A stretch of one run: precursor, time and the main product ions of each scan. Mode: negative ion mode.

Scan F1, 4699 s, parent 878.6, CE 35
# M/Z	Abundance
819.5	100
818.6	77
747.6	5
748.8	3
833.4	3
461.2	2

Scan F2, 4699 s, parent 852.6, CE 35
# M/Z	Abundance
793.6	100
792.6	59
722.5	13
721.7	5
807.8	4
773.4	3

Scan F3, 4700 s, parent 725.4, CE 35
# M/Z	Abundance
553.4	100
391.4	86
255.3	63
241.1	62
571.5	28
223.0	22
469.2	16
679.1	13
315.0	10
307.3	8
634.2	7
297.2	7
459.4	7
649.5	7
706.3	6
369.3	6
505.4	6
668.3	5
295.4	5
370.3	5
568.7	4
519.4	4
690.5	4
392.3	4
409.3	4
566.2	4
663.5	3
688.6	3
283.2	3
689.6	3
624.4	3
497.4	3
365.4	3
329.5	2
650.9	2
696.2	2

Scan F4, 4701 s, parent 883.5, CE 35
# M/Z	Abundance
329.3	100
627.3	31
465.3	29
330.3	16
553.3	15
721.4	13
571.4	10
391.3	8
628.4	7
466.4	7
255.2	4
722.6	4
572.5	4
554.4	3
645.3	3
297.2	2

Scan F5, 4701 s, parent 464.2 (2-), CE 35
# M/Z	Abundance
736.3	100
375.3	91
255.2	87
753.5	73
241.0	56
673.3	48
575.4	46
391.3	46
687.4	33
428.1	32
737.5	32
553.4	30
754.4	21
777.5	18
295.2	15
383.3	15
688.5	14
674.4	14
297.1	13
256.4	13
345.3	13
376.3	13
427.2	13
357.3	13
223.1	12
407.3	11
392.4	11
293.3	10
576.5	10
336.3	9
521.6	9
191.2	9
152.9	8
408.3	8
420.5	8
481.2	8

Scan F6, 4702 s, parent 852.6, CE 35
# M/Z	Abundance
792.5	100
721.4	6
806.4	3

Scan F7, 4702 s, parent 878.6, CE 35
# M/Z	Abundance
819.6	100
818.7	31
748.6	10
833.1	4
747.6	4
843.3	3
833.8	3
325.5	3
391.3	2

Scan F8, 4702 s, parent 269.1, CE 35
# M/Z	Abundance
251.3	100
225.1	48
207.0	39
250.1	15
227.1	12
269.2	10
223.2	9
197.2	9
231.0	9
169.3	8
157.1	7
183.2	6
213.2	6
170.8	6
129.0	5
210.9	5
241.2	4
181.8	4
253.4	3
201.1	3
133.2	2
232.8	2
87.0	2
180.9	2

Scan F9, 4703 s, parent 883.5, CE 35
# M/Z	Abundance
329.3	100
465.3	32
627.4	30
330.3	16
721.5	13
571.4	12
553.4	10
391.4	8
628.4	7
466.4	6
255.3	6
722.4	3
297.1	3
554.4	3
645.5	2

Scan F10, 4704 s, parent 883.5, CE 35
# M/Z	Abundance
329.3	100
330.3	91
628.5	36
466.3	33
465.2	30
627.4	20
722.6	16
331.4	14
572.5	11
629.4	11
554.5	10
571.4	9
721.7	9
553.5	9
391.2	9
723.6	5
392.2	5
555.4	4
293.4	4
467.4	4
826.6	3
297.0	3
311.3	3
573.5	3
255.3	3
645.4	3
702.7	2

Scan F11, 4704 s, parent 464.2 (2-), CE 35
# M/Z	Abundance
736.4	100
753.4	99
375.3	74
255.4	65
241.1	58
553.3	55
575.4	47
673.3	45
391.3	44
687.5	32
737.5	27
754.5	23
554.5	20
688.5	20
297.4	19
345.6	19
376.4	18
681.5	16
295.3	16
357.2	15
778.6	14
777.5	14
669.8	14
256.4	13
428.3	13
392.4	12
426.2	12
296.6	12
223.0	11
576.4	10
447.3	9
293.4	9
674.3	8
336.8	7
324.4	7
383.3	6

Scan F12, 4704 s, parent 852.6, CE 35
# M/Z	Abundance
792.5	100
721.6	8
793.6	2
806.6	2

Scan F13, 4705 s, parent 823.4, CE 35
# M/Z	Abundance
643.5	100
553.4	27
485.5	25
661.7	21
640.9	19
465.4	18
779.8	15
805.3	14
599.3	13
581.5	12
763.0	12
777.4	11
625.8	11
814.0	11
785.3	10
650.0	7
391.5	6
613.2	6
525.4	5
787.2	5
738.9	5
806.4	5
720.6	5
761.6	4
763.6	4
464.3	4
287.4	3
278.3	3
749.0	3
743.5	3
513.3	3
297.0	3
725.5	2

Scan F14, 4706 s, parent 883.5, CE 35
# M/Z	Abundance
329.3	100
465.3	50
627.3	41
330.3	25
553.4	20
571.4	16
721.5	12
255.4	8
391.3	8
628.5	7
722.5	6
466.4	6
311.5	4
572.3	3
554.5	3
645.4	3

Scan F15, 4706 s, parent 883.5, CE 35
# M/Z	Abundance
329.3	100
330.3	81
628.4	35
466.3	32
465.3	32
722.5	19
627.4	16
571.3	16
572.5	15
553.4	15
554.4	10
391.1	7
331.4	7
646.2	7
629.4	6
392.3	6
467.4	5
255.2	5
723.5	4
645.1	4
784.6	4
721.4	3
311.2	3
825.8	3
555.4	3
297.1	3
294.4	2
256.3	2

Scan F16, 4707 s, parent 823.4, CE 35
# M/Z	Abundance
643.6	100
485.5	47
465.6	46
763.6	19
581.7	18
777.7	18
525.6	12
804.4	11
749.6	10
553.7	10
661.5	9
359.4	9
761.4	8
453.6	8
568.4	7
483.2	6
725.6	6
526.4	6
527.5	6
805.9	5
776.7	5
594.2	4
337.2	4
787.3	4
710.7	4
700.1	4
595.8	3
743.6	3
599.6	3
478.2	3
542.2	3
425.5	3
469.6	3
684.7	2
664.8	2
755.9	2

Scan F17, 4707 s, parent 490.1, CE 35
# M/Z	Abundance
454.2	100
452.3	2

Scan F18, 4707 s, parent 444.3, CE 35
# M/Z	Abundance
408.1	100
406.2	42
387.4	14
409.3	14
255.3	11
412.1	7
401.1	4
373.7	4
400.5	4
353.3	4
427.4	4
425.6	4
426.2	4
260.3	3
314.3	3
403.9	3
289.3	3
398.0	2
391.5	2
388.4	2
376.8	2
301.2	2
201.1	2

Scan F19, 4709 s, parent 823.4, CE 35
# M/Z	Abundance
643.4	100
485.6	36
553.4	36
805.6	20
581.4	19
465.4	17
777.6	9
409.6	9
779.4	8
772.7	8
599.4	8
661.7	6
743.5	6
337.2	5
750.5	5
502.8	5
507.6	4
801.6	4
571.4	4
633.4	4
787.9	3
705.3	3
455.6	3
758.7	3
279.2	3
534.5	3
454.0	3
467.4	3
625.5	2
375.1	2
783.8	2
755.0	2
555.8	2

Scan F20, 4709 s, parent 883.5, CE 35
# M/Z	Abundance
329.3	100
330.3	86
628.4	39
465.3	34
466.3	33
627.3	26
554.3	16
572.4	16
722.5	12
553.4	12
571.5	12
391.3	11
331.3	10
629.4	10
255.3	9
392.2	8
467.2	7
646.5	6
256.4	6
721.6	6
723.5	5
555.4	3
315.1	3
297.0	3
826.4	3
825.3	3
293.0	3

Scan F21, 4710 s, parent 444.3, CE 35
# M/Z	Abundance
408.3	100
406.2	94
409.3	45
255.1	30
407.2	24
426.3	21
427.5	14
401.2	14
389.3	12
398.0	12
387.3	8
402.1	8
358.9	8
352.4	5
429.2	5
424.4	5
152.1	5
388.5	5
425.3	4
353.5	4
400.5	4
413.4	3
187.9	3
279.3	3
213.1	3
144.1	3
277.2	3
336.3	2

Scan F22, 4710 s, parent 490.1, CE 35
# M/Z	Abundance
454.2	100
452.2	3

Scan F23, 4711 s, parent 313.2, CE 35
# M/Z	Abundance
295.3	100
183.2	47
201.1	25
277.3	24
195.1	14
294.4	11
171.1	11
293.3	4
172.1	4
276.5	3
129.0	3
213.3	2
202.1	2
199.2	2

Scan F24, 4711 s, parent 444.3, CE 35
# M/Z	Abundance
406.3	100
408.1	86
255.3	31
409.2	19
426.1	12
318.5	11
398.2	9
405.6	9
387.7	8
401.2	8
388.6	8
427.3	7
353.9	7
402.1	6
397.6	6
400.4	6
268.3	6
423.5	4
171.1	4
338.0	4
412.2	3
349.2	3
273.0	3
414.1	2
369.3	2
183.3	2
391.3	2
340.3	2
290.2	2
316.2	2
429.2	2
258.9	2

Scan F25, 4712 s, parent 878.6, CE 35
# M/Z	Abundance
818.5	100
747.5	6

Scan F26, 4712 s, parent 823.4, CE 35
# M/Z	Abundance
643.5	100
644.7	43
485.4	33
553.5	26
465.5	24
554.4	19
661.6	12
788.4	10
453.5	8
662.5	7
486.6	7
765.4	6
466.6	5
777.5	5
525.6	5
409.2	5
555.3	4
581.4	4
337.3	4
526.7	4
419.4	4
565.5	4
806.4	4
625.5	4
599.6	4
527.5	3
683.4	3
437.4	3
582.5	3
327.5	3
475.4	3
786.5	3
563.6	3
761.8	3
293.1	2
451.5	2

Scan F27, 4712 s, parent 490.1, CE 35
# M/Z	Abundance
454.2	100
452.3	2
455.3	2

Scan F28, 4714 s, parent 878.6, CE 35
# M/Z	Abundance
818.6	100
747.5	5

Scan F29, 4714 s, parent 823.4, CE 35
# M/Z	Abundance
643.6	100
644.6	27
465.5	19
553.6	16
485.3	15
581.7	10
713.7	9
459.4	7
662.6	6
730.8	6
486.6	6
555.3	5
661.5	5
765.3	5
535.5	4
582.5	4
600.6	4
742.7	3
779.7	3
496.7	3
626.4	3
453.5	3
572.7	3
734.5	3
788.7	3
358.3	3
777.8	2
377.3	2

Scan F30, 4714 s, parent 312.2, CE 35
# M/Z	Abundance
293.3	100
171.0	56
294.2	55
201.1	35
275.3	26
276.2	19
172.2	17
202.1	13
211.1	10
197.2	9
185.1	7
183.1	7
212.2	5
199.2	5
265.2	4
213.2	3
155.2	3
186.2	3
195.2	3
181.1	3
231.2	2
249.3	2
200.1	2
184.1	2
198.2	2
250.3	2

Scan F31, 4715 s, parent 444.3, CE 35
# M/Z	Abundance
407.4	100
255.4	55
409.4	36
130.8	33
381.0	31
403.3	29
387.6	24
410.3	23
325.2	20
365.5	20
427.5	19
301.5	18
401.1	17
402.3	17
408.4	17
253.2	17
256.5	16
374.5	15
285.2	13
347.3	10

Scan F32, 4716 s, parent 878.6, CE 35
# M/Z	Abundance
818.5	100
747.5	6

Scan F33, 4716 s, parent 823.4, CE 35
# M/Z	Abundance
643.5	100
485.4	25
644.6	24
465.3	18
553.5	13
777.6	11
581.4	11
780.1	10
803.0	9
466.5	9
661.5	9
486.4	9
600.6	5
555.5	4
467.4	3
489.3	3
454.5	3
765.3	3
359.5	3
762.5	3
675.8	3
744.5	2
453.2	2
778.3	2

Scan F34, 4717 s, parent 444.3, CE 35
# M/Z	Abundance
409.3	100
407.1	68
408.1	39
427.3	37
353.2	22
377.2	18
283.1	15
385.3	15
386.8	14
360.1	13
303.5	12
401.8	11
286.4	10
231.4	10
168.9	9
339.1	8
259.1	8
202.0	8
355.1	8
403.3	8
390.4	8
410.3	7
321.3	7
399.2	6
311.6	6
253.2	5
381.0	5
320.1	5
207.1	5
375.2	5
413.2	4
271.2	4
384.3	4
285.3	4
349.4	3
428.5	3

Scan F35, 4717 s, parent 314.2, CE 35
# M/Z	Abundance
201.1	100
295.3	89
277.3	46
296.3	41
183.1	28
171.1	25
278.3	21
202.1	21
195.2	10
184.2	7
172.2	5
293.3	4
199.1	3
165.2	3
196.1	3

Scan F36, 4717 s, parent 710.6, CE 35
# M/Z	Abundance
430.1	100
691.9	89
674.9	75
664.5	48
311.4	43
451.5	42
653.1	40
397.3	35
454.1	29
618.3	28
293.3	28
679.4	27
666.6	25
640.0	23
351.5	22
642.6	19
570.5	18
325.4	16
380.9	14
598.9	13
541.6	13
280.3	13
337.2	13
407.1	12
626.3	12
510.1	11
651.7	11
479.3	9
660.7	9
464.6	9
484.3	8
628.6	8
552.4	7
405.5	7
632.8	7
675.5	5

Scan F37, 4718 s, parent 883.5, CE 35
# M/Z	Abundance
329.3	100
465.3	29
627.5	25
571.3	13
553.4	10
721.5	9
391.3	5
255.3	3

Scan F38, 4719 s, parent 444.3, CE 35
# M/Z	Abundance
407.2	100
409.3	50
410.2	38
399.1	32
427.4	30
408.2	29
402.2	13
354.9	11
430.2	11
315.1	11
301.8	9
403.2	9
401.3	8
373.6	8
339.1	7
256.3	6
363.1	6
388.3	6
204.0	5
387.3	5
389.4	5
386.5	4
207.3	4
304.6	4
426.4	4
428.3	4
311.3	4
390.3	3
411.1	3
436.4	3
213.1	3
168.6	3
267.0	3
362.2	3
351.6	3
221.2	3

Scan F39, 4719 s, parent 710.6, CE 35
# M/Z	Abundance
664.6	100
311.4	50
455.5	48
343.7	41
674.3	29
469.9	27
675.5	26
391.6	24
599.3	24
387.6	23
458.6	23
573.3	22
601.4	19
548.2	19
515.1	18
431.0	18
541.2	17
456.5	17
586.9	16
683.5	15
351.4	14
209.5	12
636.8	11
638.4	10
370.5	10
323.3	10
693.6	8
429.4	8
618.6	6
468.4	5

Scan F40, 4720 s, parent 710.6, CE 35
# M/Z	Abundance
668.7	100
313.5	69
695.6	68
665.9	64
311.6	49
676.3	34
455.3	29
693.9	26
547.3	24
669.7	24
655.7	21
666.7	21
419.2	18
667.8	18
432.3	18
295.4	17
279.7	16
393.4	15
472.2	14
430.4	13
652.5	13
219.0	12
660.7	11
637.4	10
619.3	8
255.2	8
361.4	7
694.6	7
464.9	7
456.0	5
415.4	5
449.3	5
601.0	4
408.0	4
410.6	4

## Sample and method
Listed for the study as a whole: food metagenome, blank sample
MS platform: LTQ-FT (Thermo Fisher Scientific)
Run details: organism: food metagenome; food: Pork hum
Project: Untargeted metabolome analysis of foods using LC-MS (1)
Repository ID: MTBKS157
